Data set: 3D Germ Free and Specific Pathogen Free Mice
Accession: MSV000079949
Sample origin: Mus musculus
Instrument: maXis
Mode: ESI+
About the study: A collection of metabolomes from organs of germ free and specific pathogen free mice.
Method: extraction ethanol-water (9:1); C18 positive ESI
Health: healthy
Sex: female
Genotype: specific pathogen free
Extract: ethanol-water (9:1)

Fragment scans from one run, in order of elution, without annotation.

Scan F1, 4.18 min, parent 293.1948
230.1080	100
212.0982	35
248.1160	30
257.1152	26
202.1297	21
239.1063	18
258.1247	17
231.1143	16
207.1359	12
184.1252	12
194.1275	11
175.0714	10
193.1271	10
200.9937	10
156.1450	10
163.0781	9
116.0290	9
159.1022	9

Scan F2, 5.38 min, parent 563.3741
563.3771	100
448.6783	13
280.8958	12
431.8535	12
250.9465	12
471.0908	12
377.9987	11
261.1241	11
383.3237	11
355.4207	10
362.8606	10
233.0789	10
406.8381	10
129.0615	10
408.9619	9
350.9826	9
156.0755	9
386.4083	9

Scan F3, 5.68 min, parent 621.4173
621.4167	100
421.2325	12
379.2864	10
309.1194	10
287.1499	9
451.7188	9
604.4162	9
98.0001	9
104.1156	9
360.1013	9
360.8260	9
605.0712	9
181.1059	9
190.8502	9
483.9084	9
539.9946	9
253.0288	9
276.0624	9

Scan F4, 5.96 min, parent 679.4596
679.4570	100
407.0783	19
657.8848	19
473.0815	18
219.1750	17
367.1251	17
344.1192	15
252.0654	15
464.8766	14
449.0401	14
227.1267	13
665.0422	13
376.8939	13
522.2906	12
256.8884	12
213.1635	12
377.1100	12
453.1922	12

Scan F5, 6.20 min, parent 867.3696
453.1672	100
454.1689	23
455.1684	19
747.1504	6
463.0397	5
362.1980	5
457.1838	5
387.1351	4
640.5126	4
390.7850	4
355.9115	4
730.9601	4
179.9574	4
452.4374	4
234.1603	4
355.1581	4
456.1830	4
74.1076	4

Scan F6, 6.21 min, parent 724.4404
437.1899	100
438.1942	42
438.2706	11
439.1951	11
187.1475	9
486.2639	9
119.0891	8
363.2807	8
621.7015	8
187.0713	8
319.0359	7
336.1092	7
421.9836	7
120.0890	7
136.9416	7
229.1051	7
437.2867	7
438.9833	7

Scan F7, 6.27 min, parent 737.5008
737.4996	100
398.1422	11
641.2841	10
329.1524	9
437.1929	9
438.1801	9
497.0275	9
564.2985	9
439.2002	9
584.9881	8
432.9612	8
213.0998	8
335.1844	8
540.2834	8
681.4598	8
127.1000	7
501.0552	7
617.1652	7

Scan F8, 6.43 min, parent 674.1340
616.1744	100
617.1772	43
656.1686	17
594.1686	12
521.1354	9
557.1636	8
614.1783	8
615.1808	6
618.1802	6
657.1644	5
595.1779	5
654.1764	5
635.2036	4
498.1474	4
616.0934	4
523.1494	4
522.1400	4
616.2984	4

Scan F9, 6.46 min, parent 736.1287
616.1711	100
656.1715	39
184.0754	34
521.1331	27
691.1360	27
437.1873	22
638.2347	20
382.8558	18
293.1357	18
598.3803	18
673.1447	18
657.1701	17
664.1290	17
112.0449	17
260.1543	17
471.1716	16
655.1384	16
672.1309	16

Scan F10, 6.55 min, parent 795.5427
795.5422	100
616.1751	26
657.1918	17
437.2277	16
729.2364	15
617.1809	14
618.1680	14
140.0716	14
571.0902	14
616.2344	13
472.2520	13
123.0499	13
745.5488	13
177.1157	12
517.0389	12
551.2007	12
724.1403	12
793.9153	12

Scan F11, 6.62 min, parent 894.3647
616.1768	100
617.1779	36
618.1800	13
614.1801	5
617.3119	5
615.1908	4
634.1904	3
619.1862	2
592.3408	2
566.3229	2
656.1676	2
618.3177	2
104.1107	2
311.2520	2
488.1338	2
635.1844	2
484.3160	2
506.2572	2

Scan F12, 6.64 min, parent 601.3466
323.1599	100
324.1635	28
104.1138	21
483.2494	12
292.1540	10
462.1770	9
323.2278	9
341.1872	9
335.1543	9
445.6942	9
214.0965	8
227.1271	8
297.1082	8
302.1836	8
353.1649	8
598.2609	8
339.1811	7
142.8757	7
